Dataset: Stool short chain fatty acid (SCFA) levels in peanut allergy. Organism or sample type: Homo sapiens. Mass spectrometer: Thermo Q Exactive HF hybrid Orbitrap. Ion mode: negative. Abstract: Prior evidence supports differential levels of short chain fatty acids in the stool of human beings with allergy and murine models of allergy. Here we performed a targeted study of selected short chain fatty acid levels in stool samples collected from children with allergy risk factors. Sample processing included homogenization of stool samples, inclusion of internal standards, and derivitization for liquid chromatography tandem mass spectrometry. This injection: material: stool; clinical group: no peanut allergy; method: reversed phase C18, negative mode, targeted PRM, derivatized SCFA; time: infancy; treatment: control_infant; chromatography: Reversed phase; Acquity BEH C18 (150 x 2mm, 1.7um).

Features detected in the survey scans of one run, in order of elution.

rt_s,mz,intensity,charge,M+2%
337,206.8428,6.5e3,-,-
337,263.8557,5.3e3,-,-
337,174.9148,8.4e3,-,-
337,249.9640,6.9e3,-,-
337,353.8570,6.5e3,-,-
337,237.8975,5.8e3,-,-
337,204.9927,5.5e3,-,-
337,345.1322,6.6e3,-,-
337,308.9165,5.5e3,-,-
337,228.9028,5.4e3,-,-
338,319.8879,5.9e3,-,-
338,179.0344,5.5e3,-,-
338,268.0943,8.2e3,-,-
338,257.8569,5.9e3,-,-
338,313.0321,5.2e3,-,-
338,238.9946,6.3e3,-,-
338,174.8285,5.8e3,-,-
338,252.8835,5.3e3,-,-
339,349.0133,7.2e3,-,-
339,175.9681,5.6e3,-,-
339,238.0831,1.2e4,-,-
339,161.9022,6.3e3,-,-
339,288.9369,6.2e3,-,-
339,210.9833,8.0e3,-,-
339,153.0161,6.7e3,-,-
340,227.9981,6.6e3,-,-
340,200.9329,6.0e3,-,-
340,341.0045,5.8e3,-,-
340,452.9236,1.1e4,-,-
340,250.9950,7.9e3,-,-
340,187.0608,1.3e4,-,-
340,392.1219,1.0e4,-,-
340,164.8354,6.4e3,-,-
340,168.9804,6.2e3,-,-
340,173.9440,5.2e3,-,-
341,236.7589,1.7e4,-,-
341,269.0058,9.5e3,-,-
341,173.0025,6.8e3,-,-
341,209.9291,5.4e3,-,-
341,155.8734,8.5e3,-,-
341,240.9109,7.5e3,-,-
341,217.0128,7.1e3,-,-
341,166.9426,1.0e4,-,-
341,353.8568,9.3e3,-,-
341,320.9041,8.0e3,-,-
341,169.0496,6.8e3,-,-
342,240.9286,1.2e4,-,-
342,410.8130,8.2e3,-,-
342,318.8751,7.1e3,-,-
342,150.9336,6.3e3,-,-
342,276.9916,2.0e4,-,-
342,304.9140,1.7e4,-,-
342,221.0042,1.5e4,-,-
342,308.9983,1.4e4,-,-
342,237.0354,1.3e4,-,-
342,187.8938,1.1e4,-,-
342,233.0043,1.0e4,-,-
342,235.8507,9.7e3,-,-
342,203.0133,9.7e3,-,-
342,277.0025,7.7e3,-,-
342,180.9229,1.5e4,-,-
342,219.0085,7.8e3,-,-
342,239.8873,7.2e3,-,-
342,191.9301,6.7e3,-,-
342,168.9909,6.6e3,-,-
342,162.9981,1.5e4,-,-
342,259.9340,8.0e3,-,-
343,271.0214,1.5e4,-,-
343,305.9939,1.5e4,-,-
343,180.8124,1.3e4,-,-
343,399.9577,1.2e4,-,-
343,249.0193,1.1e4,-,-
343,451.0753,1.1e4,-,-
343,240.9028,7.0e3,-,-
343,429.1208,2.2e4,-,-
343,194.1126,1.9e4,-,-
343,259.0656,1.4e4,-,-
343,407.9911,1.1e4,-,-
343,374.9070,1.1e4,-,-
343,261.0689,1.1e4,-,-
343,161.8491,1.0e4,-,-
343,176.8168,2.4e4,-,-
343,258.0563,1.9e4,-,-
343,180.9230,1.7e4,-,-
343,328.9513,1.4e4,-,-
343,296.9678,1.2e4,-,-
343,254.9172,1.1e4,-,-
343,290.9689,7.3e3,-,-
343,235.1139,7.3e3,-,-
343,300.9967,2.6e4,-,-
343,150.0188,1.7e4,-,-
343,452.0674,1.6e4,-,-
343,181.0805,1.5e4,-,-
343,185.0061,1.0e4,-,-
343,191.0195,1.0e4,-,-
343,326.9040,9.7e3,-,-
343,292.9093,9.0e3,-,-
343,161.0024,6.2e3,-,-
344,294.9702,2.0e4,-,-
344,291.9560,1.9e4,-,-
344,300.9768,1.4e4,-,-
344,363.8700,1.1e4,-,-
344,197.8117,1.1e4,-,-
344,477.9740,1.0e4,-,-
344,196.3433,9.1e3,-,-
344,272.9809,8.7e3,-,-
344,152.9776,7.3e3,-,-
344,153.0630,1.7e4,-,-
344,241.0660,1.6e4,-,-
344,333.9671,1.3e4,-,-
344,317.0069,1.1e4,-,-
344,218.9884,1.1e4,-,-
344,281.0258,9.8e3,-,-
344,305.0034,9.6e3,-,-
344,294.9432,1.9e4,-,-
344,288.9726,1.9e4,-,-
344,449.0485,1.7e4,-,-
344,177.0398,1.4e4,-,-
344,207.0508,1.3e4,-,-
344,228.9086,1.3e4,-,-
344,312.0727,1.3e4,-,-
344,336.8592,1.2e4,-,-
344,170.8702,1.2e4,-,-
344,200.9974,1.2e4,-,-
344,396.1631,7.8e3,-,-
345,444.0342,1.8e4,-,-
345,320.9193,1.7e4,-,-
345,430.1147,1.7e4,-,-
345,190.9471,1.6e4,-,-
345,285.0924,1.5e4,-,-
345,331.0227,1.3e4,-,-
345,218.9632,1.2e4,-,-
345,208.8369,1.1e4,-,-
345,158.0814,9.9e3,-,-
345,185.0815,8.5e3,-,-
345,151.0505,2.5e4,-,-
345,284.0891,1.8e4,-,-
345,320.8912,1.5e4,-,-
345,166.9072,1.1e4,-,-
345,311.9934,2.2e4,-,-
345,271.0135,1.5e4,-,-
345,187.0066,1.3e4,-,-
345,231.0310,1.1e4,-,-
345,264.9347,1.1e4,-,-
345,236.0010,9.5e3,-,-
345,305.9182,9.3e3,-,-
345,292.0344,1.7e4,-,-
345,225.0074,1.6e4,-,-
345,410.9897,1.4e4,-,-
345,289.0240,1.4e4,-,-
345,157.0498,1.1e4,-,-
345,200.1652,9.3e3,-,-
345,182.8964,7.6e3,-,-
346,262.0447,2.5e4,-,-
346,235.9923,1.9e4,-,-
346,221.0240,1.2e4,-,-
346,308.9165,9.9e3,-,-
346,234.1582,9.5e3,-,-
346,174.9143,9.4e3,-,-
346,360.1319,2.4e4,-,-
346,295.9825,2.0e4,-,-
346,292.0249,1.5e4,-,-
346,260.0056,1.4e4,-,-
346,425.0990,1.3e4,-,-
346,197.9396,1.0e4,-,-
346,420.8602,7.6e3,-,-
346,194.1141,2.3e4,-,-
346,325.9015,1.2e4,-,-
347,375.8784,1.3e4,-,-
347,200.1661,1.2e4,-,-
347,240.9287,1.1e4,-,-
347,169.4965,6.7e3,-,-
347,334.9976,1.2e4,-,-
347,217.0128,7.6e3,-,-
347,170.9848,6.7e3,-,-
347,246.0751,1.3e4,-,-
347,187.9414,9.1e3,-,-
347,314.8744,8.5e3,-,-
347,186.9819,8.3e3,-,-
347,180.0410,8.2e3,-,-
347,264.8595,8.0e3,-,-
347,219.9311,7.9e3,-,-
347,372.9027,7.6e3,-,-
347,345.1319,7.5e3,-,-
347,429.8602,7.5e3,-,-
347,150.9979,7.2e3,-,-
347,396.0511,1.4e4,-,-
347,220.0614,1.2e4,-,-
347,330.8996,9.0e3,-,-
347,321.9120,8.3e3,-,-
347,215.8866,7.0e3,-,-
347,150.9337,6.9e3,-,-
347,273.9234,6.3e3,-,-
347,161.0024,6.3e3,-,-
347,161.9022,6.3e3,-,-
347,264.9095,5.7e3,-,-
348,196.8944,8.9e3,-,-
348,362.9414,7.9e3,-,-
348,294.9861,1.2e4,-,-
348,174.9979,8.8e3,-,-
348,290.8541,7.5e3,-,-
348,216.8689,6.2e3,-,-
348,235.0201,5.7e3,-,-
348,382.0899,1.3e4,-,-
348,180.9230,1.2e4,-,-
348,154.9898,9.6e3,-,-
348,158.0815,8.3e3,-,-
348,184.8968,7.7e3,-,-
348,410.8130,6.7e3,-,-
348,353.8570,8.9e3,-,-
348,305.9182,8.3e3,-,-
348,317.9454,7.4e3,-,-
348,236.8779,6.7e3,-,-
348,246.9365,5.2e3,-,-
349,379.8214,1.0e4,-,-
349,269.9262,7.2e3,-,-
349,359.8717,5.5e3,-,-
349,304.9176,1.6e4,-,-
349,159.0655,7.7e3,-,-
349,218.8537,8.4e3,-,-
349,237.9076,6.3e3,-,-
349,187.8938,6.2e3,-,-
350,179.8413,1.0e4,-,-
350,411.8553,5.8e3,-,-
350,185.0815,5.6e3,-,-
350,212.9978,5.4e3,-,-
350,211.8306,1.3e4,-,-
350,229.9372,7.5e3,-,-
350,154.8977,5.9e3,-,-
350,240.9108,7.3e3,-,-
350,172.8314,5.7e3,-,-
350,169.0500,5.5e3,-,-
351,474.1373,7.6e3,-,-
351,295.8821,7.1e3,-,-
351,164.0346,6.8e3,-,-
351,319.8879,5.8e3,-,-
351,377.8444,7.5e3,-,-
351,223.8480,5.7e3,-,-
351,231.8713,5.6e3,-,-
351,236.9122,8.2e3,-,-
351,320.9040,5.9e3,-,-
351,266.9241,5.6e3,-,-
351,265.8866,5.3e3,-,-
351,341.9060,5.3e3,-,-
351,324.8826,5.2e3,-,-
351,185.0273,5.6e3,-,-
352,226.9007,1.1e4,-,-
352,161.8491,8.5e3,-,-
352,345.8646,6.7e3,-,-
352,202.9287,6.3e3,-,-
352,242.0138,6.2e3,-,-
352,253.8608,1.6e4,-,-
352,272.9214,6.2e3,-,-
352,362.9414,6.2e3,-,-
352,363.8699,5.9e3,-,-
352,351.1316,1.0e4,-,-
352,182.8962,6.5e3,-,-
352,341.0047,5.7e3,-,-
352,369.8615,5.2e3,-,-
352,175.9681,5.2e3,-,-
352,218.9822,5.5e3,-,-
352,227.9127,5.4e3,-,-
353,252.0991,1.9e4,-,-
353,196.8849,1.0e4,-,-
353,196.9407,7.0e3,-,-
353,166.9427,6.3e3,-,-
353,264.8596,5.9e3,-,-
353,240.9029,5.3e3,-,-
354,348.1318,1.8e4,-,-
354,251.8638,1.3e4,-,-
354,353.8571,6.5e3,-,-
354,372.9034,5.6e3,-,-
354,177.8649,8.2e3,-,-
354,213.8730,1.5e4,-,-
354,332.9326,6.8e3,-,-
354,152.9776,5.6e3,-,-
354,168.8356,1.6e4,-,-
354,174.8282,8.7e3,-,-
354,256.8899,5.4e3,-,-
355,499.0176,2.2e4,-,-
355,174.9969,8.9e3,-,-
355,498.0683,8.3e3,-,-
355,235.8602,2.5e4,-,-
355,170.8326,2.4e4,-,-
355,463.0963,2.0e4,-,-
355,309.0503,1.3e4,-,-
355,458.0592,1.3e4,-,-
355,312.0477,1.0e4,-,-
355,422.0461,6.3e3,-,-
355,174.8285,5.5e3,-,-
356,219.8453,1.4e4,-,-
356,280.0578,8.5e3,-,-
356,211.0031,7.1e3,-,-
356,401.0975,5.5e3,-,-
356,283.9296,5.3e3,-,-
356,259.8164,2.1e4,-,-
356,266.0422,1.8e4,-,-
356,208.0361,8.1e3,-,-
356,177.0399,7.0e3,-,-
356,154.9898,7.0e3,-,-
356,369.9061,6.1e3,-,-
356,258.8192,5.7e3,-,-
356,191.9310,5.6e3,-,-
356,377.0440,7.0e3,-,-
356,217.8538,5.4e3,-,-
356,225.0618,5.4e3,-,-
356,274.9965,5.3e3,-,-
357,409.0772,1.8e4,-,-
357,459.0259,7.5e3,-,-
357,269.8454,7.0e3,-,-
357,194.8553,6.9e3,-,-
357,362.9416,6.5e3,-,-
357,159.9384,5.8e3,-,-
357,163.0394,5.2e3,-,-
357,337.0796,2.4e4,-,-
357,404.0854,1.4e4,-,-
357,200.9974,2.5e4,-,-
357,171.0656,1.8e4,-,-
357,197.9398,6.1e3,-,-
357,263.8557,5.7e3,-,-
357,168.9911,5.4e3,-,-
357,255.8578,5.4e3,-,-
357,291.0740,2.3e4,-,-
357,173.9440,6.1e3,-,-
357,437.9806,6.1e3,-,-
357,242.0139,6.0e3,-,-
358,370.8868,5.4e3,-,-
358,175.9240,5.2e3,-,-
358,235.8630,2.3e4,-,-
358,319.8880,6.2e3,-,-
358,248.9188,5.3e3,-,-
358,267.9090,1.2e4,-,-
358,236.0015,8.2e3,-,-
358,211.0031,6.3e3,-,-
359,226.9275,8.5e3,-,-
359,194.9327,5.3e3,-,-
359,237.9076,6.5e3,-,-
359,341.9061,5.3e3,-,-
359,257.9192,6.2e3,-,-
359,329.1027,5.8e3,-,-
359,182.9768,6.3e3,-,-
359,222.8991,5.9e3,-,-
359,216.8718,5.6e3,-,-
360,254.8924,9.5e3,-,-
360,256.8898,7.8e3,-,-
360,341.0046,6.1e3,-,-
360,478.0679,8.8e3,-,-
360,163.8462,6.8e3,-,-
360,179.0344,6.8e3,-,-
360,423.1278,1.2e4,-,-
360,219.9231,1.1e4,-,-
360,369.9061,6.2e3,-,-
360,175.9681,5.9e3,-,-
360,221.9208,5.4e3,-,-
360,154.0138,5.3e3,-,-
361,361.1291,1.1e4,-,-
361,207.8791,5.4e3,-,-
361,207.9841,1.0e4,-,-
361,449.1798,6.6e3,-,-
361,363.8699,6.3e3,-,-
361,218.9822,5.9e3,-,-
361,317.8308,5.9e3,-,-
361,172.8314,5.7e3,-,-
361,202.9181,5.6e3,-,-
361,353.8570,6.6e3,-,-
361,191.9308,5.7e3,-,-
361,182.8962,5.4e3,-,-
361,234.9294,6.2e3,-,-
361,170.8702,5.7e3,-,-
362,420.8602,6.3e3,-,-
362,195.9067,6.3e3,-,-
362,193.0502,5.3e3,-,-
362,247.0037,6.0e3,-,-
362,296.8906,5.6e3,-,-
362,229.9011,5.4e3,-,-
362,263.8557,5.2e3,-,-
362,323.9009,5.5e3,-,-
362,169.0496,5.3e3,-,-
363,345.8646,5.7e3,-,-
363,242.0800,5.6e3,-,-
363,191.0193,7.8e3,-,-
363,164.8355,6.2e3,-,-
363,238.9947,5.5e3,-,-
363,240.0749,6.6e3,-,-
364,240.9941,9.3e3,-,-
364,242.8747,7.2e3,-,-
364,195.9242,6.8e3,-,-
364,321.9429,5.9e3,-,-
365,359.8716,5.3e3,-,-
365,214.0484,7.9e3,-,-
365,193.0502,5.6e3,-,-
365,191.0193,5.4e3,-,-
365,194.9327,5.3e3,-,-
365,273.9237,5.2e3,-,-
365,266.0786,1.7e4,-,-
365,261.1347,1.1e4,-,-
365,321.9040,8.5e3,-,-
365,362.9415,6.2e3,-,-
365,265.8867,5.3e3,-,-
366,269.8453,6.2e3,-,-
